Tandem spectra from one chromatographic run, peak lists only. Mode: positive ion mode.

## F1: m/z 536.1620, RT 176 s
mz,intensity
57.9586,6
72.9165,6
73.0472,10
149.0450,35
167.0549,28
174.0102,8
253.0923,8
281.0508,55
299.0605,100
300.0612,9
344.9747,17
455.7238,9

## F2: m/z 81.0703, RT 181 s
mz,intensity
51.0464,5
53.0393,5
60.9877,5
79.0547,78
81.0703,100

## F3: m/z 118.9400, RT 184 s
mz,intensity
56.9428,5
58.0659,3
72.9377,18
77.0236,3
78.9977,3
90.9481,13
91.0023,2
91.0546,100
97.0079,3
100.1126,4
101.0602,4
102.0136,3
103.8998,3
118.9428,5

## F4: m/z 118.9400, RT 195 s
mz,intensity
56.9429,6
61.0288,3
72.9189,3
72.9377,27
76.0260,5
77.0237,3
78.9974,6
79.0544,4
90.9480,20
91.0545,100
97.0079,4
100.1128,3
102.0129,5
118.9429,7

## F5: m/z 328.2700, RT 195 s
mz,intensity
75.0266,66
93.0370,19
98.9844,100
117.0731,13
161.9830,3
174.9920,5
207.0314,3
236.8780,4
242.2299,3
246.8615,3
264.8727,14
286.2202,5
293.8292,3
304.2304,13

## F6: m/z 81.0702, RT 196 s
mz,intensity
79.0546,66
81.0703,100

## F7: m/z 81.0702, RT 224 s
mz,intensity
79.0547,63
81.0703,100

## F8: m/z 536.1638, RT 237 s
mz,intensity
50.9412,5
73.0472,11
149.0449,39
167.0547,28
191.0772,8
239.0942,8
281.0507,40
299.0602,100
300.0626,9
344.9766,14
523.9191,8

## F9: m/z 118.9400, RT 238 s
mz,intensity
56.9428,14
72.9377,45
75.0265,4
77.0233,4
78.9976,9
90.0213,4
90.9481,43
91.0546,100
102.0131,5
118.9427,7

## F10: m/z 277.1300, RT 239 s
mz,intensity
81.0006,4
87.0080,3
105.0182,5
114.0913,6
115.0390,19
129.0181,16
133.0492,10
139.0023,3
157.0491,100
158.0525,5
185.0451,2
235.8706,3
249.1881,2
253.8804,7

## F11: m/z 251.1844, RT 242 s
mz,intensity
58.9717,3
59.0498,45
72.9184,2
81.0705,3
88.0762,3
95.9449,3
98.9842,10
101.0601,5
120.0572,18
139.0401,3
149.0231,100
177.0558,4
194.9417,3
207.0307,4

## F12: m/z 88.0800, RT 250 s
mz,intensity
61.0289,31
64.9304,4
70.0657,22
72.0449,30
88.0760,100

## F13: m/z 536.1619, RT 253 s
mz,intensity
73.0474,15
91.0573,6
149.0448,38
281.0510,36
291.6868,8
299.0609,100
300.0616,28
344.9765,11
359.0255,12
415.0388,10

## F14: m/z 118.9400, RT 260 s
mz,intensity
56.9427,4
57.0705,3
59.0498,2
72.0814,3
72.9377,24
75.0264,4
76.0263,3
77.0234,4
78.9976,5
90.9480,21
91.0546,100
97.0079,3
102.0135,4
118.9431,4

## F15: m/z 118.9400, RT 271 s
mz,intensity
56.9429,11
72.0813,3
72.9377,37
75.0268,3
76.0260,3
77.0233,4
78.9975,9
90.9480,23
91.0546,100
95.0338,3
97.0078,5
100.1123,3
102.0134,10
118.9425,7

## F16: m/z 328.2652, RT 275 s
mz,intensity
75.0266,66
93.0370,24
98.9845,100
103.0685,3
117.0732,16
168.0065,3
174.1945,3
183.8358,3
191.1284,4
208.8823,4
246.8632,4
286.2195,7
304.2305,7
305.0259,3

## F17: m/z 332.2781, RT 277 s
mz,intensity
93.9166,7
98.9845,32
137.0592,94
148.8148,8
149.0237,8
149.0591,13
159.0238,8
167.0698,100
218.8662,10
236.8769,10
308.8992,14

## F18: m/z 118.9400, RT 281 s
mz,intensity
56.9428,7
72.0811,3
72.9376,25
75.0264,3
77.0233,5
78.9975,5
90.9480,19
91.0545,100
92.0580,3
97.0076,5
100.1122,4
101.0594,3
102.0132,6
118.9429,5

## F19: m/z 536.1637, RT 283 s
mz,intensity
73.0478,8
149.0452,40
166.9756,8
186.7970,9
215.0221,8
249.8564,8
281.0515,44
284.6935,9
299.0612,100
300.0627,10
344.9758,12
487.4425,9

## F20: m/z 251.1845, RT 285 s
mz,intensity
59.0499,37
72.9212,2
74.9439,2
81.0702,4
98.9844,11
101.0598,8
101.9034,2
120.0571,14
137.0961,2
149.0230,100
150.0264,4
159.9923,2
177.0546,4
194.9406,4

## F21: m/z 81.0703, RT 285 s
mz,intensity
59.0485,6
79.0547,65
81.0702,100

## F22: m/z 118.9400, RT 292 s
mz,intensity
56.9429,5
57.0705,2
72.9376,23
75.0267,3
77.0237,4
78.9975,4
79.0546,2
90.9481,16
91.0545,100
97.0080,3
102.0137,4
113.9376,3
118.9430,3

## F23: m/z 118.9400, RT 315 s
mz,intensity
56.9428,5
59.0497,3
72.0813,2
72.9376,21
75.0266,5
77.0233,4
78.9975,12
90.9481,16
91.0546,100
92.0577,2
97.0080,5
100.1120,3
102.0133,3
118.9429,3

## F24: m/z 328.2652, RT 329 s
mz,intensity
51.0099,2
75.0266,68
83.8757,2
93.0369,21
98.9844,100
117.0731,12
158.9441,2
208.8814,4
246.8626,11
264.8730,13
286.2201,3
304.2295,11
310.2486,3
323.8500,3

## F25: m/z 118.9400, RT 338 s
mz,intensity
56.9429,7
57.0704,4
72.0812,3
72.9377,43
76.0261,4
76.0302,3
78.9977,5
90.9481,30
91.0545,100
97.0076,4
100.0763,3
100.1126,4
102.0133,6
118.9428,5

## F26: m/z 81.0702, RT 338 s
mz,intensity
79.0548,72
81.0703,100

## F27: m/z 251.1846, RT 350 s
mz,intensity
57.0341,3
59.0498,40
81.0703,3
98.9846,11
101.0597,4
120.0568,20
148.8150,4
149.0229,100
150.0264,5
162.0995,4
163.0759,3
194.9418,4
232.9220,3
233.1893,3

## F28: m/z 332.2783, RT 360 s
mz,intensity
56.9946,5
72.9221,7
81.1063,7
98.9845,34
137.0595,89
149.0600,14
167.0698,100
223.9829,10
231.9411,8
291.6912,11
295.0206,8

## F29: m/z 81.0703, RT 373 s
mz,intensity
79.0549,62
81.0704,100

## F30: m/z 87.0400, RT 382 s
mz,intensity
59.0499,85
60.0813,25
70.0657,100
71.0132,26

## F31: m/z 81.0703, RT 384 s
mz,intensity
66.0376,5
79.0546,73
81.0703,100

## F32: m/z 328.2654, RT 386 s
mz,intensity
75.0266,56
93.0369,18
98.9845,100
117.0733,13
174.9919,3
208.8833,3
233.8968,2
236.8782,3
246.8621,4
257.8479,3
264.8727,10
286.2195,3
304.2304,9

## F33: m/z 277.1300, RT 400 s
mz,intensity
87.0080,2
105.0184,5
111.0078,3
114.0914,6
115.0390,18
129.0182,16
133.0494,10
139.0023,3
148.8148,1
157.0492,100
158.0526,4
171.1376,1
185.0441,2
253.8802,1

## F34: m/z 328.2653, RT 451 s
mz,intensity
75.0265,62
93.0369,20
98.9844,100
114.0917,6
117.0731,15
125.0956,2
174.9911,2
236.8790,2
246.8617,6
249.1074,2
264.8721,8
282.8841,2
286.2193,3
304.2310,8

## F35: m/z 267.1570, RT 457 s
mz,intensity
98.9846,22
99.0443,7
131.0852,4
149.0223,3
159.0801,17
161.0959,9
171.1155,3
187.0749,14
189.0906,9
204.0776,4
221.1175,3
249.1119,91
250.1156,7
267.1565,100

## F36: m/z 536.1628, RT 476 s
mz,intensity
73.0473,23
137.0591,7
149.0444,47
167.0546,29
167.0689,7
221.0861,7
281.0515,36
299.0608,100
300.0627,11
344.9757,34
408.8890,7
410.8940,7
415.0318,8
470.0344,8

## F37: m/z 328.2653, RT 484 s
mz,intensity
75.0266,100
76.0261,3
93.0369,35
98.9844,97
113.9358,2
114.0914,2
117.0730,18
137.0596,4
151.1111,2
177.0547,3
211.0749,3
286.2196,8
304.2290,18
305.2332,2

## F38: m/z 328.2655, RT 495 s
mz,intensity
75.0266,100
93.0370,40
93.0702,2
98.9844,81
114.0919,3
117.0732,22
137.0599,7
148.8123,2
177.0545,3
207.1015,2
242.2289,2
268.2622,2
286.2205,10
304.2294,21

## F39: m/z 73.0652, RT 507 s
mz,intensity
53.4140,11
60.1590,11
73.0654,100

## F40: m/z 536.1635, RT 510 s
mz,intensity
73.0474,7
91.0579,7
113.8693,7
148.0851,8
149.0443,47
167.0555,16
176.0242,8
184.0734,7
221.0420,7
281.0517,29
299.0618,100
344.9746,26
429.4369,9
449.3775,8

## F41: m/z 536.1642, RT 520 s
mz,intensity
70.9200,4
73.0472,20
91.0576,6
141.0902,4
149.0445,39
167.0553,20
210.8165,4
281.0499,36
296.7857,6
299.0610,100
300.0628,12
344.9748,20
359.0297,7
401.1562,6

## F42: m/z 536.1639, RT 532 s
mz,intensity
73.0474,13
91.0575,6
149.0449,50
167.0554,17
177.8770,7
239.0946,12
281.0516,43
299.0615,100
342.1005,8
344.9765,16
359.0265,9
370.0091,9
382.7897,11

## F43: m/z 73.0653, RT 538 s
mz,intensity
51.2084,11
56.0501,16
60.2621,11
73.0652,100

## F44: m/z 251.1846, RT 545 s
mz,intensity
59.0497,49
64.9563,2
80.8859,3
98.9842,12
101.0595,11
113.9353,3
120.0570,4
149.0228,100
177.0540,5
233.1893,4
236.8248,3

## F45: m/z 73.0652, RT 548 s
mz,intensity
52.1638,7
56.0502,12
60.5855,7
73.0654,100

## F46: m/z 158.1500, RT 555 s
mz,intensity
55.9349,3
66.9370,1
75.0265,2
76.9334,3
95.0858,3
96.9609,6
102.0914,23
107.9505,2
111.1088,1
114.9711,3
117.9595,24
128.9504,5
135.9450,5
158.1535,100

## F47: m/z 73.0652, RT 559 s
mz,intensity
56.0503,16
61.7712,11
63.2206,13
69.7809,13
73.0654,100

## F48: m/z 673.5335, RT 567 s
mz,intensity
72.9212,1
75.0266,100
79.9881,1
93.0370,23
113.9350,2
117.0730,39
169.9537,2
286.2204,12
304.2293,27
328.2661,11
360.2349,3
461.5191,2
463.5067,2
590.2467,2

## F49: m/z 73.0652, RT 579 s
mz,intensity
65.5497,19
67.2751,18
67.5793,19
67.8763,19
69.0818,19
73.0653,100

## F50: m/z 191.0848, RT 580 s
mz,intensity
57.0704,2
59.0499,20
101.0598,3
114.9335,1
119.0492,15
121.1272,1
149.0230,24
150.0263,34
173.0955,2
191.0850,100

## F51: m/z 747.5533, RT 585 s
mz,intensity
57.0706,1
71.0864,1
75.0266,100
76.0262,1
89.0601,2
93.0370,31
117.0730,44
223.0639,8
225.0432,5
286.2190,12
304.2292,23
305.2316,1
328.2650,12
360.2366,7

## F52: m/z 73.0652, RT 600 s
mz,intensity
55.3984,10
55.5255,10
56.0500,14
66.3665,10
69.3738,10
70.1867,9
73.0653,100

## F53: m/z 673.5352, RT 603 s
mz,intensity
75.0266,100
76.0261,1
93.0369,31
117.0730,42
286.2188,11
304.2289,24
305.2327,1
328.2655,12
360.2374,5

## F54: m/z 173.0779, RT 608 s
mz,intensity
63.9919,5
63.9958,5
65.9942,5
72.9235,6
80.0064,5
83.0492,5
109.1016,14
111.0441,7
113.9392,6
173.0781,100

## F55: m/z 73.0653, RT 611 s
mz,intensity
50.6384,13
51.4923,13
53.6383,10
64.6258,11
64.7939,13
73.0651,100

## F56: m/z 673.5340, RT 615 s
mz,intensity
75.0265,100
90.0240,1
93.0369,28
117.0729,40
118.0769,1
286.2184,16
287.2238,1
304.2292,27
305.2317,2
328.2647,10
360.2371,4
430.2770,1
491.6538,1
494.3980,1

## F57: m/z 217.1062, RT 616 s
mz,intensity
57.9935,4
69.0704,35
83.0496,10
89.0603,7
111.0439,33
111.1173,33
129.0548,6
129.0700,6
135.9258,5
155.0699,73
173.0807,64
217.1049,100

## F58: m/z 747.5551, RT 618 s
mz,intensity
75.0266,100
76.0262,1
89.0601,3
93.0370,32
117.0730,45
133.0860,2
149.0449,1
223.0632,8
225.0423,4
286.2191,12
304.2293,25
305.2329,2
328.2654,11
360.2369,5

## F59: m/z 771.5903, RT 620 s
mz,intensity
75.0265,20
93.0368,7
117.0729,8
149.0445,34
151.0244,2
167.0550,12
192.8864,2
286.2196,4
304.2294,10
315.8409,2
328.2659,7
360.2367,100
361.2392,11
723.3728,2

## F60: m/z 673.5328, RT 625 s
mz,intensity
75.0266,100
76.0260,2
93.0370,26
117.0730,36
149.0449,1
286.2183,16
304.2291,24
305.2329,2
328.2639,10
360.2387,4

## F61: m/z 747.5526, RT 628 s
mz,intensity
75.0266,100
76.0261,2
76.0300,1
93.0369,32
113.9345,2
117.0730,43
223.0630,7
225.0412,2
286.2182,14
304.2289,32
328.2649,10
360.2366,5
404.3018,2
463.5146,2

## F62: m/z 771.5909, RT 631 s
mz,intensity
75.0264,16
93.0370,4
117.0731,7
149.0445,33
167.0551,14
286.2199,10
304.2308,10
328.2658,4
360.2365,100
361.2387,14
370.9819,3
479.4891,2
488.1589,2
655.9272,2

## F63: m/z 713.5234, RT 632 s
mz,intensity
72.9972,4
75.0265,25
77.9654,4
90.0256,4
117.0728,5
234.8985,5
338.7198,6
348.9346,6
360.2373,19
368.2576,100
369.2583,7

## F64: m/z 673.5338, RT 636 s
mz,intensity
75.0266,100
76.0262,1
93.0369,28
117.0731,42
149.0236,1
286.2187,15
304.2291,24
305.2333,2
328.2651,23
329.2671,6
346.2758,17
347.2779,4
360.2379,4
387.3093,3

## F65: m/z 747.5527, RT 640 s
mz,intensity
75.0265,100
76.0261,2
93.0369,29
117.0729,45
149.0448,1
223.0631,9
225.0425,4
227.0227,1
286.2186,15
287.2233,1
304.2290,24
305.2323,3
328.2650,12
360.2367,5

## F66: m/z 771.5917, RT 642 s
mz,intensity
75.0266,19
79.9571,2
90.0211,3
93.0369,4
117.0730,4
149.0445,36
167.0552,16
286.2177,4
304.2300,13
328.2651,5
338.3188,3
360.2366,100
361.2395,11
463.4512,3

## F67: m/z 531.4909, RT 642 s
mz,intensity
75.0264,28
148.8165,9
185.1153,14
186.2214,100
427.4606,8

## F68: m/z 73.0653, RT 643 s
mz,intensity
56.1294,17
58.0595,19
73.0652,100

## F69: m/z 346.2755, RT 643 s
mz,intensity
57.0707,2
71.0860,1
75.0265,100
93.0369,30
117.0730,22
230.2108,4
242.2290,6
260.2396,2
286.2187,41
287.2212,6
304.2292,59
305.2316,9

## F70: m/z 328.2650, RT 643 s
mz,intensity
75.0266,100
76.0261,3
93.0369,33
98.9845,2
117.0730,19
242.2289,2
286.2188,11
287.2206,1
304.2295,16
305.2326,2

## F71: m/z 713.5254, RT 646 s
mz,intensity
75.0266,34
77.9141,6
114.0714,7
170.8442,8
203.9790,7
360.2388,11
368.2568,100
463.4506,9
571.1249,9

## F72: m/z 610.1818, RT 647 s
mz,intensity
73.0474,85
91.0578,29
149.0452,37
167.0551,9
221.0847,38
239.0946,58
268.9762,43
281.0500,22
285.0092,71
299.0599,51
344.9760,10
355.0680,100
356.0688,14
418.9926,11

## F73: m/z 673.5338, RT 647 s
mz,intensity
75.0266,100
76.0261,2
89.0600,5
93.0370,28
117.0731,40
149.0452,2
286.2191,13
304.2297,24
305.2325,2
328.2654,11
329.2675,2
360.2370,4

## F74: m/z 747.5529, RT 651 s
mz,intensity
75.0266,100
76.0261,2
93.0369,29
117.0730,44
149.0452,2
223.0634,8
225.0427,3
286.2187,13
304.2293,23
305.2333,2
328.2650,11
360.2366,6

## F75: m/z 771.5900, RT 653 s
mz,intensity
75.0266,21
93.0369,6
117.0730,7
148.8118,2
149.0446,31
151.0242,2
167.0550,16
286.2192,5
304.2303,7
328.2659,8
360.2368,100
361.2388,11
529.3121,2
716.4679,2

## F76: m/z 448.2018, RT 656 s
mz,intensity
72.9201,3
117.0733,5
149.0237,14
177.0551,5
186.2216,5
225.8844,3
304.2289,14
328.2650,100
329.2664,26
346.2755,88
346.3437,4
347.2782,18

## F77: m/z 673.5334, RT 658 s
mz,intensity
75.0265,100
76.0258,2
93.0368,23
117.0729,36
149.0444,1
267.1213,2
286.2190,15
304.2291,24
305.2307,3
328.2643,12
360.2360,4
415.1725,1

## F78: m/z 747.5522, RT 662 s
mz,intensity
75.0266,100
76.0261,2
93.0369,29
117.0730,42
149.0447,2
223.0633,7
225.0420,3
227.0219,1
286.2189,12
304.2292,24
305.2333,2
328.2649,11
360.2375,5

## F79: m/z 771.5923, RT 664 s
mz,intensity
75.0266,19
93.0371,4
117.0733,5
127.1004,2
149.0448,36
167.0558,16
286.2223,4
304.2302,11
328.2677,3
360.2371,100
361.2391,15
484.7061,3
561.6549,3
596.5924,3

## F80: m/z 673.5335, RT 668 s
mz,intensity
75.0266,100
76.0261,1
93.0369,28
117.0730,42
149.0447,1
167.0546,1
286.2189,16
304.2292,25
304.2616,1
305.2328,1
328.2648,13
360.2360,6

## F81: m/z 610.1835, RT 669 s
mz,intensity
73.0473,90
91.0576,42
149.0446,36
167.0551,21
221.0837,38
239.0941,51
268.9771,38
281.0500,23
285.0092,86
299.0609,57
344.9759,15
355.0679,100
356.0703,21
418.9950,14

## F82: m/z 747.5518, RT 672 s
mz,intensity
75.0266,100
76.0260,2
93.0369,29
117.0730,43
149.0446,1
223.0632,7
225.0424,4
227.0218,1
286.2189,12
287.2194,1
304.2290,23
305.2330,2
328.2649,11
360.2369,5

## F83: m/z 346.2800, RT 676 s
mz,intensity
57.0705,1
75.0265,100
76.0260,3
76.0299,1
93.0368,35
94.0363,1
117.0729,34
230.2105,6
242.2291,3
260.2401,2
286.2186,49
287.2210,8
304.2291,90
305.2317,13

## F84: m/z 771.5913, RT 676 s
mz,intensity
75.0266,19
93.0370,5
117.0731,7
149.0445,34
167.0552,17
286.2183,8
304.2299,9
328.2641,7
360.2366,100
361.2391,10
542.3314,1
758.5612,1

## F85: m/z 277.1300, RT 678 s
mz,intensity
72.9171,2
90.0241,3
105.0186,4
115.0391,15
129.0185,17
131.1462,2
133.0497,5
134.0771,3
157.0493,100
219.1838,3
248.8324,3
252.2957,3

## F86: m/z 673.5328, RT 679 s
mz,intensity
75.0265,100
76.0260,2
93.0369,26
117.0729,37
149.0444,2
286.2185,15
304.2294,22
317.2735,1
328.2654,12
360.2365,6
385.9725,1
397.1252,1
401.0374,1
589.3508,1

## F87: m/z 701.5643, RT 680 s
mz,intensity
62.8894,3
72.9174,4
75.0266,100
90.0224,4
93.0370,27
117.0731,31
145.0358,5
310.3780,4
332.2615,8
473.9371,4
481.7408,5
576.7595,5

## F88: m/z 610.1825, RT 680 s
mz,intensity
73.0473,89
91.0577,34
149.0445,36
167.0551,21
221.0838,48
239.0942,58
268.9779,45
281.0504,22
285.0089,89
286.0080,12
299.0609,48
344.9751,12
355.0677,100
356.0690,21

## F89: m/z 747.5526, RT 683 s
mz,intensity
75.0266,100
76.0261,2
93.0369,30
117.0730,42
149.0449,1
223.0630,8
225.0423,4
227.0218,1
286.2188,14
287.2203,1
304.2291,25
305.2317,2
328.2651,12
360.2366,5

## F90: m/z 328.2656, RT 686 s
mz,intensity
75.0266,100
79.9732,3
91.9440,3
93.0370,23
117.0730,22
242.2312,4
286.2188,22
304.2279,12
313.2729,77
314.2769,13
328.2650,50

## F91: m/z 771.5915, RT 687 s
mz,intensity
75.0266,24
93.0371,6
117.0732,8
148.8093,2
149.0447,35
151.0245,1
167.0551,23
169.0352,2
286.2196,7
304.2290,11
328.2662,8
360.2369,100
361.2397,11
541.3380,2

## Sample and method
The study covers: Bacteria, Fungi
Mass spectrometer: Q Exactive Plus
Material: building material coupon swab
Setting: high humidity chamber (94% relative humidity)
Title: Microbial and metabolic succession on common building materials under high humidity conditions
